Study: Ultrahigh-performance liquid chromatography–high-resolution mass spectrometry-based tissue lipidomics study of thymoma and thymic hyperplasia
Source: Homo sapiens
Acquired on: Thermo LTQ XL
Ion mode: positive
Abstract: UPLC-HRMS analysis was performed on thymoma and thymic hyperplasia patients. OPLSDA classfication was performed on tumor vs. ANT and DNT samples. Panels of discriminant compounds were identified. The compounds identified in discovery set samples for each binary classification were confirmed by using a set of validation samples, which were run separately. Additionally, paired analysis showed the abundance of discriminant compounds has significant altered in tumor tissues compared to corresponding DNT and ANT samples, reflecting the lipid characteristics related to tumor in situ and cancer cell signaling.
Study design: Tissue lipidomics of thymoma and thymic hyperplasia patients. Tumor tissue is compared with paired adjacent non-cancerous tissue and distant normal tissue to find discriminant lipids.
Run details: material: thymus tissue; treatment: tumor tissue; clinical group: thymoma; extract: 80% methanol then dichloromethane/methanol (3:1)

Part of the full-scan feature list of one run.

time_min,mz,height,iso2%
0.28,177.033,1.2e5,-
0.30,115.122,1.2e5,-
0.42,237.091,1.4e5,-
0.44,384.347,6.4e4,-
0.45,1012.140,2.0e4,-
0.45,1195.146,1.6e4,-
0.45,392.286,1.4e4,-
0.47,639.333,9.8e4,-
0.49,218.138,1.2e5,-
0.49,248.149,1.1e5,-
0.50,162.109,6.3e4,-
0.50,162.115,4.8e4,-
0.50,162.108,2.8e4,-
0.50,162.118,2.6e4,-
0.50,230.095,2.3e4,-
0.50,794.877,1.9e4,-
0.52,137.070,5.1e4,-
0.52,198.723,3.8e4,-
0.52,138.048,2.5e4,-
0.52,429.121,2.4e4,-
0.52,221.185,1.9e4,-
0.52,291.069,1.8e4,-
0.52,103.799,1.3e4,-
0.53,409.181,8.8e4,-
0.53,462.858,7.6e4,-
0.53,269.087,7.0e4,-
0.53,207.013,4.1e4,-
0.53,497.232,3.9e4,-
0.53,384.843,3.5e4,-
0.53,204.128,3.2e4,-
0.53,344.857,3.1e4,-
0.53,321.933,3.0e4,-
0.53,305.156,2.9e4,-
0.53,419.005,2.4e4,-
0.53,199.989,2.3e4,-
0.53,137.047,1.8e4,-
0.53,264.843,1.7e4,-
0.53,128.017,1.3e4,-
0.53,265.111,1.2e4,-
0.54,365.156,1.3e5,-
0.54,478.833,1.1e5,-
0.54,321.130,1.1e5,-
0.54,105.103,9.3e4,-
0.54,337.907,7.2e4,-
0.54,453.207,6.8e4,-
0.54,176.936,6.5e4,-
0.54,310.912,6.4e4,-
0.54,196.845,6.2e4,-
0.54,400.817,5.2e4,-
0.54,494.806,5.1e4,-
0.54,283.741,5.1e4,-
0.54,258.899,4.8e4,-
0.54,212.957,4.2e4,-
0.54,287.243,3.9e4,-
0.54,541.258,3.8e4,-
0.54,462.866,3.2e4,-
0.54,394.872,3.1e4,-
0.54,409.187,3.0e4,-
0.54,365.161,2.8e4,-
0.54,198.720,2.7e4,-
0.54,416.791,2.7e4,-
0.54,306.007,2.6e4,-
0.54,489.854,2.6e4,-
0.54,207.998,2.5e4,-
0.54,453.215,2.5e4,-
0.54,321.980,2.2e4,-
0.54,199.991,2.2e4,-
0.54,198.733,2.0e4,-
0.54,248.869,1.9e4,-
0.54,402.815,1.9e4,-
0.54,118.087,1.8e4,-
0.54,328.883,1.6e4,-
0.56,114.892,8.8e4,-
0.56,307.043,7.5e4,-
0.56,152.022,6.8e4,-
0.56,277.104,6.2e4,-
0.56,154.072,5.3e4,-
0.56,353.881,5.1e4,-
0.56,204.118,4.0e4,-
0.56,156.042,3.9e4,-
0.56,358.200,3.4e4,-
0.56,410.845,2.4e4,-
0.56,254.018,2.3e4,-
0.56,172.030,2.1e4,-
0.56,110.026,2.0e4,-
0.56,233.078,1.8e4,-
0.56,497.239,1.7e4,-
0.56,358.961,1.7e4,-
0.56,268.140,1.6e4,-
0.56,257.116,1.5e4,-
0.56,426.820,1.4e4,-
0.56,552.765,1.4e4,-
0.56,242.925,1.3e4,-
0.56,196.983,1.3e4,-
0.57,262.237,1.1e5,-
0.57,274.873,6.3e4,-
0.57,235.180,6.2e4,-
0.57,176.999,5.0e4,-
0.57,205.096,4.8e4,-
0.57,241.154,4.3e4,-
0.57,160.133,4.3e4,-
0.57,232.153,3.9e4,-
0.57,359.945,3.4e4,-
0.57,334.294,3.0e4,-
0.57,306.263,3.0e4,-
0.57,229.154,2.6e4,-
0.57,400.822,2.2e4,-
0.57,222.987,2.1e4,-
0.57,203.932,2.1e4,-
0.57,217.166,2.0e4,-
0.57,133.097,1.3e4,-
0.59,498.257,9.2e4,-
0.59,106.950,9.1e4,-
0.59,130.049,5.7e4,-
0.59,134.026,4.4e4,-
0.59,475.277,3.9e4,-
0.59,185.032,3.2e4,-
0.59,130.086,3.1e4,-
0.59,216.062,3.1e4,-
0.59,548.281,2.7e4,-
0.59,590.293,1.9e4,-
0.60,512.272,9.6e4,-
0.60,133.060,9.0e4,-
0.60,409.160,6.1e4,-
0.60,576.313,5.1e4,-
0.60,273.493,4.4e4,-
0.60,124.922,2.7e4,-
0.60,200.068,2.3e4,-
0.60,206.885,2.2e4,-
0.60,166.951,1.9e4,-
0.60,196.765,1.4e4,-
0.60,289.140,1.3e4,-
0.62,106.049,1.2e5,-
0.62,274.257,1.0e5,-
0.62,546.302,3.9e4,-
0.62,150.976,2.3e4,-
0.62,213.074,2.3e4,-
0.62,118.088,1.7e4,-
0.62,113.293,1.4e4,-
0.63,437.191,1.2e5,-
0.63,104.070,5.1e4,-
0.63,818.406,4.2e4,-
0.63,726.430,4.1e4,-
0.63,400.281,3.3e4,-
0.63,108.061,1.7e4,-
0.63,532.287,1.7e4,-
0.63,274.619,1.6e4,-
0.63,134.026,1.5e4,-
0.65,156.076,5.4e4,-
0.65,275.261,4.2e4,-
0.65,356.255,4.1e4,-
0.65,437.198,4.0e4,-
0.65,312.229,2.9e4,-
0.65,504.256,2.7e4,-
0.65,818.421,2.5e4,-
0.65,616.417,2.3e4,-
0.65,518.327,1.9e4,-
0.65,241.389,1.5e4,-
0.65,706.344,1.4e4,-
0.66,275.270,1.3e5,-
0.66,846.438,8.3e4,-
0.66,710.455,5.3e4,-
0.66,198.725,4.1e4,-
0.66,530.271,4.1e4,-
0.66,661.459,2.7e4,-
0.66,732.502,2.4e4,-
0.66,198.731,2.0e4,-
0.66,504.312,1.6e4,-
0.66,291.242,1.4e4,-
0.66,198.715,1.3e4,-
0.68,555.524,7.3e4,-
0.68,196.848,6.7e4,-
0.68,244.263,3.7e4,-
0.68,406.350,3.5e4,-
0.68,415.203,3.2e4,-
0.68,432.266,2.8e4,-
0.68,794.888,2.7e4,-
0.68,476.261,2.2e4,-
0.68,438.194,2.2e4,-
0.68,645.463,1.8e4,-
0.68,214.252,1.7e4,-
0.68,577.316,1.4e4,-
0.68,274.793,1.2e4,-
0.69,134.044,8.9e4,-
0.69,275.283,8.3e4,-
0.69,200.237,5.7e4,-
0.69,304.299,5.5e4,-
0.69,391.351,4.5e4,-
0.69,246.151,3.2e4,-
0.69,618.323,2.6e4,-
0.69,528.267,2.0e4,-
0.69,352.192,1.6e4,-
0.71,316.284,1.2e5,-
0.71,288.289,8.4e4,-
0.71,503.308,4.9e4,-
0.71,488.297,4.7e4,-
0.71,184.073,4.5e4,-
0.71,274.348,2.2e4,-
0.71,274.189,2.2e4,-
0.71,264.066,2.1e4,-
